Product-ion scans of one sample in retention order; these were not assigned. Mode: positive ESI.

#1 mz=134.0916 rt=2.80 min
(59.060,2) (70.065,5)
(72.081,15) (74.060,3)
(79.054,14) (80.049,21)
(81.070,65) (86.096,100)
(87.054,24) (87.074,82)
(87.082,15) (88.058,5)
(90.091,2) (91.054,3)
(92.057,3) (93.045,19)
(105.070,6) (106.065,11)
(106.073,11) (107.060,37)
(107.085,5) (116.107,12)

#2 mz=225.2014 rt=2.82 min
(67.054,64) (69.070,93)
(81.070,76) (83.085,44)
(91.054,47) (91.057,70)
(93.070,78) (95.085,100)
(97.065,60) (99.044,40)
(105.070,74) (107.086,59)
(109.065,69) (109.101,76)
(119.086,91) (121.101,55)
(122.984,55) (123.080,87)
(135.080,60) (137.096,65)
(165.091,77) (180.102,38)

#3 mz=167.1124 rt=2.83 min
(67.054,23) (69.070,22)
(79.054,60) (81.070,68)
(91.054,37) (93.070,73)
(95.085,23) (97.065,34)
(105.070,40) (107.049,22)
(107.085,94) (109.065,65)
(111.044,32) (111.080,19)
(121.065,81) (121.101,100)
(125.060,21) (139.075,22)
(139.112,23) (139.123,34)
(149.096,21) (167.109,28)

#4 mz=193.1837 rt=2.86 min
(67.054,47) (69.070,34)
(79.054,35) (81.070,78)
(83.060,43) (85.065,28)
(91.054,57) (93.070,60)
(95.085,76) (105.070,80)
(107.085,86) (109.065,46)
(109.101,52) (115.964,55)
(119.085,100) (123.080,48)
(123.117,47) (133.101,59)
(133.975,48) (135.080,53)
(147.117,60) (151.112,72)

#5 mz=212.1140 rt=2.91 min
(55.055,41) (57.070,22)
(58.065,100) (67.054,28)
(69.070,40) (72.081,16)
(81.070,33) (83.085,51)
(85.065,23) (91.054,57)
(93.070,23) (95.085,52)
(100.112,15) (107.085,19)
(108.081,46) (111.080,15)
(113.060,23) (120.081,18)
(123.080,21) (130.123,51)
(136.076,32) (138.091,18)

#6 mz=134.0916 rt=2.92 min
(53.039,2) (59.060,5)
(59.068,3) (66.034,2)
(70.065,5) (72.081,14)
(79.054,25) (80.049,21)
(81.070,100) (86.096,97)
(87.054,13) (87.074,82)
(87.082,17) (88.058,3)
(91.054,5) (93.045,19)
(105.092,5) (106.065,22)
(106.073,12) (107.060,47)
(107.085,7) (116.107,15)

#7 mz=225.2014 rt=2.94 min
(55.055,40) (67.054,48)
(69.070,68) (81.070,63)
(83.085,39) (91.054,48)
(91.057,42) (93.070,77)
(95.085,100) (97.065,41)
(102.109,55) (105.070,80)
(107.085,50) (109.065,44)
(109.101,78) (111.044,49)
(119.086,86) (121.101,38)
(123.080,68) (133.101,40)
(135.080,91) (137.096,71)

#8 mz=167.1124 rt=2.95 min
(67.054,19) (69.070,17)
(79.054,43) (81.045,27)
(81.070,39) (91.054,27)
(93.070,53) (95.085,19)
(97.065,26) (105.070,24)
(107.049,19) (107.085,63)
(109.065,49) (121.065,45)
(121.101,54) (122.071,17)
(123.080,18) (125.060,67)
(139.075,20) (139.095,34)
(139.123,33) (167.110,100)

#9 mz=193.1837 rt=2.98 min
(67.054,58) (69.070,35)
(81.070,60) (83.060,44)
(91.054,59) (93.070,55)
(95.085,55) (105.070,86)
(107.085,79) (109.065,39)
(109.101,41) (115.964,100)
(119.086,93) (123.080,51)
(123.117,41) (133.101,58)
(133.975,71) (134.081,32)
(135.080,51) (147.117,40)
(151.112,48) (156.991,39)

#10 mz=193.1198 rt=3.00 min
(67.054,48) (69.070,35)
(81.070,65) (83.060,53)
(91.054,50) (93.070,49)
(95.085,60) (105.070,90)
(107.085,82) (109.065,44)
(109.101,52) (115.964,100)
(119.085,87) (123.080,48)
(123.117,33) (133.101,58)
(133.975,77) (134.081,34)
(135.080,46) (147.117,43)
(151.112,48) (156.991,36)

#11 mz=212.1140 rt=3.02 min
(55.055,12) (57.070,7)
(58.065,43) (67.054,10)
(69.070,13) (72.044,6)
(72.081,6) (81.070,10)
(83.085,14) (91.054,20)
(93.070,8) (95.085,20)
(108.081,16) (120.081,9)
(123.080,9) (130.123,16)
(138.091,8) (152.103,16)
(153.079,14) (168.102,100)
(169.106,16) (180.093,18)

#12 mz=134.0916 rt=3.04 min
(58.065,3) (59.060,3)
(65.039,3) (72.081,13)
(79.054,24) (80.049,22)
(81.070,100) (86.096,92)
(87.074,92) (87.082,17)
(88.076,3) (91.054,5)
(93.045,21) (98.096,5)
(106.065,18) (106.073,8)
(107.060,41) (107.085,5)
(116.107,13) (117.045,3)
(119.073,5) (124.076,3)

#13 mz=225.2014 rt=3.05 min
(67.054,44) (69.070,49)
(79.054,37) (81.070,60)
(83.085,33) (91.054,55)
(93.070,81) (95.049,33)
(95.085,77) (97.065,40)
(105.070,52) (107.085,47)
(109.065,47) (109.101,75)
(119.085,62) (121.101,39)
(123.080,55) (132.044,92)
(135.080,100) (137.096,53)
(163.075,52) (180.102,58)

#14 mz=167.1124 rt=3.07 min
(67.054,11) (69.045,10)
(69.070,10) (79.054,25)
(81.045,20) (81.070,28)
(91.054,13) (93.070,32)
(97.065,16) (105.070,13)
(107.085,33) (109.065,24)
(121.065,21) (121.101,35)
(122.071,11) (124.087,13)
(125.060,22) (125.090,10)
(126.128,10) (139.095,32)
(139.123,23) (167.109,100)

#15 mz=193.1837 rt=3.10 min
(67.054,44) (69.070,51)
(81.070,73) (83.060,77)
(91.054,80) (93.070,50)
(95.085,60) (105.070,100)
(107.085,82) (109.065,51)
(109.101,39) (115.964,82)
(119.086,98) (123.080,57)
(132.067,84) (133.101,65)
(133.975,63) (134.081,45)
(135.080,55) (144.094,45)
(147.117,62) (151.112,40)

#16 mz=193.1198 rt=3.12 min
(63.017,35) (67.054,27)
(69.070,43) (81.070,47)
(83.060,42) (91.054,51)
(93.070,34) (95.085,37)
(105.070,61) (107.085,55)
(109.065,35) (109.101,37)
(115.964,53) (119.086,64)
(123.080,41) (132.067,100)
(133.101,35) (133.975,41)
(134.081,38) (144.094,41)
(147.117,39) (151.112,33)

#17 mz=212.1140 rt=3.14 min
(55.055,54) (57.070,30)
(58.065,58) (67.054,57)
(69.070,87) (76.094,31)
(79.054,24) (81.070,59)
(83.085,66) (91.054,100)
(93.070,50) (95.085,81)
(96.081,24) (97.065,38)
(107.085,37) (108.081,90)
(120.081,29) (123.080,28)
(124.076,37) (124.112,31)
(130.123,24) (168.102,25)

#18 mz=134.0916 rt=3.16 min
(56.050,3) (59.060,2)
(66.034,2) (70.065,4)
(72.081,10) (79.054,8)
(80.049,18) (81.070,57)
(86.096,100) (87.074,48)
(87.082,18) (88.058,4)
(88.076,3) (90.091,4)
(93.045,19) (98.096,3)
(105.092,4) (106.065,8)
(106.073,3) (107.060,37)
(116.107,11) (117.045,2)

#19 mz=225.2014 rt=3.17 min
(67.054,18) (69.070,16)
(81.070,19) (83.060,13)
(84.044,13) (84.081,14)
(86.060,15) (91.054,17)
(93.070,39) (95.085,29)
(96.995,19) (104.071,18)
(105.070,16) (107.085,32)
(109.101,26) (119.085,19)
(125.071,16) (135.080,100)
(137.096,26) (152.107,24)
(163.075,38) (180.102,60)

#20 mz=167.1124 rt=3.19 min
(67.054,13) (79.054,22)
(81.045,33) (81.070,21)
(93.070,31) (97.065,18)
(107.085,34) (109.065,22)
(121.065,17) (121.076,17)
(121.101,21) (122.071,20)
(124.087,35) (125.071,11)
(139.095,38) (139.097,13)
(139.123,14) (149.023,13)
(149.026,12) (149.071,14)
(150.066,15) (167.109,100)

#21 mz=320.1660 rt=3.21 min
(55.055,5) (58.065,31)
(59.068,5) (62.051,20)
(69.070,5) (72.071,3)
(81.070,11) (83.085,6)
(84.081,6) (87.090,4)
(91.054,100) (96.995,5)
(102.109,5) (109.065,16)
(126.091,4) (127.075,3)
(128.953,7) (137.060,8)
(141.078,6) (154.086,43)
(182.081,6) (228.232,8)

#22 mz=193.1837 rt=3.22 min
(69.070,37) (81.070,20)
(83.060,61) (86.060,20)
(91.054,23) (95.060,23)
(95.085,21) (96.995,17)
(97.065,17) (99.100,35)
(105.070,23) (107.085,18)
(109.101,17) (115.964,43)
(116.071,27) (119.086,24)
(122.071,19) (133.975,36)
(134.081,100) (148.087,18)
(156.991,19) (175.152,20)

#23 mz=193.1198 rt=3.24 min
(59.049,21) (69.070,44)
(81.070,26) (83.060,64)
(88.076,22) (91.054,23)
(95.060,31) (95.085,24)
(97.065,19) (99.100,36)
(105.070,21) (107.085,25)
(115.054,26) (115.964,62)
(116.071,25) (116.972,20)
(119.085,24) (122.071,22)
(123.080,19) (133.975,46)
(134.081,100) (148.087,23)

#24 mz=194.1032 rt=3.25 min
(56.050,11) (57.034,7)
(58.065,29) (74.060,9)
(90.055,6) (91.054,14)
(93.070,5) (95.060,14)
(95.085,11) (102.055,11)
(107.049,14) (118.032,9)
(135.044,100) (136.076,7)
(148.076,5) (148.097,5)
(148.112,12) (149.060,16)
(166.086,15) (176.070,8)
(176.107,8) (176.143,6)

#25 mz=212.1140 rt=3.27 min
(55.055,29) (58.065,67)
(67.054,41) (69.070,40)
(72.081,19) (81.070,34)
(83.085,33) (91.054,100)
(93.070,30) (95.085,59)
(108.081,79) (110.071,26)
(112.076,24) (121.065,28)
(123.080,29) (124.076,23)
(130.123,41) (158.978,30)
(166.086,19) (168.102,25)
(174.972,81) (197.988,21)

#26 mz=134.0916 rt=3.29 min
(59.060,4) (66.034,4)
(70.065,4) (72.081,10)
(79.054,11) (80.049,26)
(81.070,66) (86.096,100)
(87.074,62) (87.082,23)
(88.058,3) (88.076,6)
(93.045,22) (96.011,3)
(98.096,5) (102.091,3)
(105.092,6) (106.065,11)
(107.060,62) (111.055,3)
(116.107,12) (117.045,4)

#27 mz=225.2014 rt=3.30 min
(69.070,19) (81.070,22)
(82.053,15) (83.060,19)
(83.085,21) (84.081,15)
(86.060,18) (93.070,36)
(95.085,33) (96.995,23)
(104.070,21) (107.085,28)
(109.065,16) (109.101,24)
(119.086,19) (121.065,20)
(125.071,29) (135.080,100)
(137.096,28) (152.107,24)
(163.075,34) (180.102,65)

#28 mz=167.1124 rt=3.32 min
(67.054,9) (79.054,14)
(81.045,27) (81.070,14)
(93.070,20) (97.065,11)
(107.085,21) (109.065,13)
(121.065,9) (121.076,14)
(121.101,16) (122.071,16)
(124.087,25) (125.071,9)
(125.082,8) (139.095,34)
(139.097,10) (139.123,12)
(149.023,10) (149.071,12)
(150.066,9) (167.109,100)

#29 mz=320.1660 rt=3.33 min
(55.054,3) (57.070,2)
(58.065,33) (62.051,7)
(67.054,2) (69.070,5)
(81.070,6) (83.085,4)
(84.081,3) (91.054,100)
(93.070,2) (96.995,3)
(109.065,11) (120.011,2)
(126.091,3) (128.953,2)
(136.112,2) (137.060,4)
(141.078,5) (154.086,26)
(182.081,2) (228.232,9)

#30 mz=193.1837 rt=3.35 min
(59.049,26) (69.070,46)
(81.045,25) (81.070,26)
(83.060,93) (86.060,22)
(88.076,29) (91.054,26)
(95.060,40) (99.100,35)
(105.070,26) (107.085,22)
(111.055,24) (115.054,23)
(115.964,90) (116.972,26)
(119.086,29) (122.071,27)
(133.975,73) (134.081,100)
(148.087,41) (156.991,28)

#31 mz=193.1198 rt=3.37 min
(69.070,37) (81.070,24)
(83.060,88) (86.060,23)
(88.076,20) (95.060,39)
(95.085,20) (99.100,35)
(105.070,26) (107.085,26)
(111.055,22) (115.054,24)
(115.964,78) (116.071,22)
(116.972,31) (119.086,30)
(122.071,29) (133.101,21)
(133.975,62) (134.081,100)
(148.087,35) (156.991,28)

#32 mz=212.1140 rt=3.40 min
(55.055,29) (58.065,95)
(67.054,29) (69.070,33)
(72.044,20) (81.070,27)
(83.085,27) (91.054,100)
(93.070,25) (95.085,49)
(108.081,85) (110.071,30)
(112.076,19) (121.065,22)
(123.080,27) (124.076,26)
(124.087,19) (124.112,25)
(130.123,48) (139.075,23)
(168.102,22) (174.972,70)

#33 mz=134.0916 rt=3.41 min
(56.050,4) (59.060,4)
(59.068,4) (70.065,5)
(72.081,12) (79.054,11)
(80.049,31) (81.070,95)
(86.096,100) (87.074,74)
(87.082,29) (88.058,4)
(93.045,22) (98.096,4)
(105.092,4) (106.065,8)
(106.073,4) (107.060,58)
(111.011,4) (116.107,12)

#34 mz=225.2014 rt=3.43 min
(55.054,20) (57.070,20)
(67.054,31) (81.070,34)
(82.052,21) (83.060,47)
(83.085,37) (86.060,22)
(91.054,23) (93.070,54)
(95.049,20) (95.085,51)
(96.995,36) (107.086,41)
(109.101,41) (119.085,22)
(125.071,28) (135.080,100)
(137.096,36) (152.107,42)
(163.075,43) (180.102,58)

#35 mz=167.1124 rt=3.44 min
(79.054,8) (81.045,18)
(81.070,9) (90.073,7)
(93.070,11) (97.065,8)
(107.085,16) (109.065,9)
(121.065,6) (121.076,9)
(121.101,9) (122.071,13)
(122.096,6) (124.087,10)
(125.071,5) (126.128,6)
(139.095,35) (139.097,8)
(139.123,13) (149.023,10)
(149.071,6) (167.109,100)

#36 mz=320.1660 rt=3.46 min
(55.055,2) (57.070,2)
(58.065,31) (62.051,3)
(69.070,4) (72.081,1)
(81.070,3) (83.085,4)
(84.081,2) (91.054,100)
(92.057,2) (95.085,1)
(96.995,2) (97.101,1)
(109.065,4) (126.091,2)
(137.060,1) (141.078,3)
(154.086,11) (183.174,2)
(212.237,2) (228.232,8)

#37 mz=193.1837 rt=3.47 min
(69.070,32) (81.045,22)
(81.070,26) (83.060,99)
(86.060,19) (88.076,22)
(91.054,28) (95.060,43)
(95.085,23) (99.100,24)
(111.055,24) (115.054,26)
(115.964,100) (116.071,19)
(116.972,35) (119.085,22)
(122.071,30) (133.975,77)
(134.081,75) (148.087,33)
(156.991,40) (175.152,19)

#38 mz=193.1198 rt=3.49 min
(69.070,24) (83.060,91)
(88.076,24) (91.054,32)
(95.060,39) (95.085,22)
(99.100,30) (105.070,25)
(107.085,24) (109.101,20)
(111.055,22) (112.063,22)
(115.054,29) (115.964,100)
(116.972,28) (122.071,29)
(133.101,19) (133.975,83)
(134.081,74) (148.087,42)
(156.991,38) (165.113,22)

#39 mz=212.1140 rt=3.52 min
(55.055,25) (57.070,19)
(58.065,100) (67.054,25)
(69.070,28) (70.065,15)
(72.044,13) (72.081,18)
(81.070,27) (83.085,26)
(91.054,51) (93.070,16)
(95.085,33) (108.081,51)
(110.071,13) (112.076,14)
(123.080,16) (124.076,17)
(130.123,23) (139.075,13)
(174.972,32) (185.082,15)

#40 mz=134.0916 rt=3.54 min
(56.050,4) (59.060,5)
(70.065,5) (72.081,10)
(79.054,18) (80.049,26)
(81.070,100) (86.096,85)
(87.074,79) (87.082,24)
(93.045,22) (98.096,6)
(105.092,2) (106.065,12)
(107.060,57) (116.107,18)

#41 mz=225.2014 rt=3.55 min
(55.055,28) (61.040,30)
(67.054,32) (69.070,37)
(79.054,28) (81.070,28)
(82.053,38) (83.060,44)
(83.085,30) (84.044,25)
(91.054,27) (93.070,58)
(95.085,53) (96.995,31)
(105.070,29) (107.085,39)
(109.101,56) (122.984,29)
(135.080,100) (152.107,39)
(163.075,54) (180.102,52)

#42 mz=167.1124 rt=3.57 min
(67.054,6) (79.054,7)
(81.045,14) (81.070,9)
(90.073,9) (93.070,9)
(97.065,6) (102.956,5)
(107.085,13) (109.065,9)
(116.972,5) (121.076,6)
(121.101,8) (122.071,13)
(122.096,6) (124.087,8)
(126.128,7) (139.095,37)
(139.097,7) (139.123,19)
(149.023,12) (167.109,100)

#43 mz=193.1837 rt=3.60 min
(69.070,17) (81.070,23)
(83.060,73) (88.076,18)
(91.054,23) (95.060,34)
(95.085,20) (98.096,19)
(99.100,35) (105.070,17)
(107.086,21) (111.055,26)
(115.054,22) (115.964,100)
(116.972,32) (119.085,17)
(122.071,28) (133.975,93)
(134.081,47) (148.087,28)
(156.991,37) (175.152,27)

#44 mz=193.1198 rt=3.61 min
(69.070,20) (81.045,22)
(81.070,20) (83.060,66)
(88.076,22) (91.054,29)
(95.060,31) (98.096,21)
(99.100,44) (105.070,20)
(107.085,20) (111.055,18)
(115.054,32) (115.964,100)
(116.972,37) (122.071,26)
(133.975,88) (134.081,37)
(148.087,28) (150.066,18)
(156.991,41) (175.152,19)

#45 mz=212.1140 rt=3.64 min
(55.055,23) (57.070,11)
(58.065,100) (67.054,20)
(69.070,13) (72.044,12)
(72.081,16) (81.070,20)
(83.085,20) (91.054,48)
(93.070,10) (95.086,28)
(99.092,13) (107.085,10)
(108.081,29) (110.071,14)
(123.080,13) (124.076,12)
(130.123,24) (139.075,10)
(174.972,13) (185.082,10)

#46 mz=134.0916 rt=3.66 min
(59.060,2) (65.039,2)
(70.941,2) (72.081,13)
(74.060,6) (79.054,13)
(80.049,22) (81.070,100)
(86.096,76) (87.074,85)
(87.082,19) (88.058,2)
(91.054,2) (92.049,2)
(93.045,16) (98.096,7)
(106.065,9) (106.073,2)
(107.060,32) (116.080,2)
(116.107,12) (125.071,2)

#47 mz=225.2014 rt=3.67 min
(55.055,50) (57.070,38)
(61.040,35) (67.054,47)
(69.070,40) (81.070,58)
(82.053,28) (83.060,65)
(83.085,51) (84.044,22)
(93.070,48) (95.086,74)
(100.112,25) (107.086,43)
(109.065,26) (109.101,58)
(119.086,35) (122.984,38)
(135.080,100) (152.107,35)
(163.075,44) (180.102,55)

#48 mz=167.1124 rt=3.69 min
(69.045,8) (81.045,17)
(81.070,10) (90.073,11)
(93.070,10) (98.096,9)
(102.956,9) (104.952,8)
(107.085,15) (109.065,9)
(116.972,8) (121.076,7)
(122.071,10) (122.096,7)
(126.128,8) (138.115,8)
(139.095,39) (139.097,6)
(139.123,30) (149.023,13)
(149.071,6) (167.109,100)

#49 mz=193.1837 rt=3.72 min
(67.054,11) (81.045,17)
(81.070,20) (83.060,43)
(91.054,21) (95.060,21)
(98.096,15) (99.100,25)
(102.956,11) (105.070,12)
(111.055,12) (115.054,21)
(115.964,100) (116.972,30)
(119.086,14) (122.071,16)
(133.975,75) (134.081,17)
(148.087,14) (156.991,29)
(157.142,12) (175.152,16)

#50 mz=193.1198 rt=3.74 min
(59.049,14) (67.054,14)
(69.070,14) (81.045,13)
(81.070,19) (83.060,46)
(91.054,19) (95.060,20)
(95.085,18) (98.096,21)
(99.100,32) (107.086,19)
(115.054,22) (115.964,100)
(116.972,33) (119.085,17)
(122.071,18) (133.975,86)
(134.081,20) (148.962,13)
(156.991,33) (175.152,23)

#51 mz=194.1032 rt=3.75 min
(58.065,18) (67.054,17)
(81.045,9) (91.054,100)
(93.070,15) (95.060,20)
(95.085,41) (115.964,8)
(121.059,10) (121.065,15)
(124.039,9) (135.044,38)
(136.076,13) (138.091,11)
(145.078,8) (148.076,8)
(148.112,13) (149.060,48)
(152.082,8) (166.086,46)
(176.107,15) (194.103,8)

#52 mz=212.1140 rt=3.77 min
(55.055,29) (57.070,13)
(58.065,100) (67.054,15)
(69.070,18) (70.065,11)
(72.044,16) (72.081,13)
(81.070,21) (83.085,23)
(91.054,41) (93.070,11)
(95.085,22) (96.081,9)
(108.081,26) (110.071,10)
(120.081,9) (123.080,9)
(130.123,23) (139.075,14)
(179.890,10) (185.082,11)

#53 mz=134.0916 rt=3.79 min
(56.050,2) (59.060,2)
(59.068,2) (65.039,3)
(70.941,3) (72.081,15)
(74.060,6) (79.054,11)
(80.049,14) (81.070,100)
(86.096,71) (87.054,14)
(87.074,82) (87.082,14)
(88.022,3) (88.076,3)
(93.045,19) (98.096,3)
(106.065,16) (106.073,3)
(107.060,28) (116.107,15)

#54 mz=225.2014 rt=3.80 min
(55.055,51) (57.070,43)
(61.040,33) (67.054,46)
(69.070,59) (81.045,31)
(81.070,59) (82.052,40)
(83.060,44) (83.085,55)
(93.070,76) (95.085,96)
(100.112,35) (105.034,43)
(107.085,39) (109.101,67)
(119.086,37) (122.984,33)
(135.080,100) (137.096,56)
(163.075,50) (180.102,46)

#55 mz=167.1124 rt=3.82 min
(69.045,10) (79.054,10)
(81.045,22) (81.070,15)
(90.073,11) (93.070,11)
(102.956,11) (104.952,10)
(107.085,18) (109.065,12)
(116.972,9) (121.101,9)
(122.071,12) (122.096,11)
(124.087,12) (125.090,17)
(126.128,10) (139.095,35)
(139.097,9) (139.123,33)
(149.023,20) (167.109,100)

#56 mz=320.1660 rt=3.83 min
(55.055,3) (57.070,2)
(58.065,33) (65.039,2)
(69.070,4) (81.070,1)
(83.085,2) (84.081,2)
(91.054,100) (92.057,1)
(109.065,1) (136.112,1)
(141.078,2) (154.086,2)
(183.174,2) (212.237,2)
(228.232,10)

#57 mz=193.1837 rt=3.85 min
(69.070,12) (81.045,15)
(81.070,16) (83.060,40)
(91.054,17) (95.060,18)
(95.085,14) (99.100,15)
(105.070,17) (107.086,11)
(109.101,11) (115.054,20)
(115.964,100) (116.972,33)
(119.086,16) (122.071,18)
(133.975,71) (134.081,20)
(148.087,14) (148.962,16)
(150.066,12) (156.991,38)

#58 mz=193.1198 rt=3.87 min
(69.070,11) (81.045,12)
(81.070,18) (83.060,34)
(91.054,17) (95.060,14)
(95.085,15) (99.100,12)
(102.956,12) (107.085,16)
(111.055,13) (115.054,19)
(115.964,100) (116.972,33)
(119.085,14) (122.071,13)
(133.101,11) (133.975,91)
(134.081,20) (147.117,11)
(148.087,14) (156.991,40)

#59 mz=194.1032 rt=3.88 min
(58.065,21) (67.054,20)
(70.065,13) (72.081,10)
(81.045,10) (83.060,11)
(91.054,100) (93.070,16)
(95.060,18) (95.086,40)
(110.096,12) (112.076,14)
(121.065,13) (135.044,59)
(136.076,14) (138.091,12)
(148.076,14) (148.112,15)
(149.060,57) (152.082,12)
(166.086,47) (176.107,19)

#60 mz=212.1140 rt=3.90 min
(55.055,22) (57.070,12)
(58.065,100) (67.054,16)
(69.070,18) (72.044,14)
(72.081,13) (81.070,18)
(83.085,20) (91.054,47)
(93.070,12) (95.086,28)
(108.081,30) (110.071,11)
(114.091,11) (120.081,15)
(123.080,13) (130.123,26)
(139.075,11) (166.086,13)
(179.890,13) (185.082,13)

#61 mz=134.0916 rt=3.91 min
(59.060,2) (59.068,2)
(70.065,2) (70.942,2)
(72.038,2) (72.081,13)
(79.054,14) (80.049,12)
(81.070,100) (86.096,60)
(87.054,19) (87.074,85)
(87.082,14) (88.058,2)
(88.076,3) (93.045,13)
(98.096,3) (106.065,12)
(106.073,2) (107.060,31)
(116.107,15) (119.073,2)

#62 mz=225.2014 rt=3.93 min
(55.054,39) (57.070,41)
(67.054,45) (69.070,52)
(72.071,63) (74.087,34)
(79.054,40) (81.070,65)
(83.060,40) (83.086,58)
(87.090,56) (93.070,67)
(95.085,96) (96.995,39)
(102.109,69) (107.085,39)
(109.101,66) (122.984,50)
(135.080,100) (152.107,35)
(163.075,41) (180.102,70)

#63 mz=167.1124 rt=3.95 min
(69.045,11) (81.045,23)
(81.070,11) (90.073,16)
(93.070,16) (102.956,15)
(104.952,11) (107.086,20)
(109.065,10) (116.972,12)
(121.076,10) (121.101,11)
(122.071,15) (122.096,10)
(124.087,16) (125.090,23)
(126.128,12) (139.095,37)
(139.098,10) (139.123,37)
(149.023,23) (167.109,100)

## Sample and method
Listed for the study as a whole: Mus musculus, Saccharomyces cerevisiae
Acquired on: Q Exactive Plus
Study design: Raw LC-MS data supporting a metabolite annotation tool (NetID) applied to yeast and mouse liver, including isotope labeling experiments.
Preparation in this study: Q Exactive Plus LC-MS, positive mode full-scan MS1.
Run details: method: positive mode
Data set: Raw data files for NetID manuscript
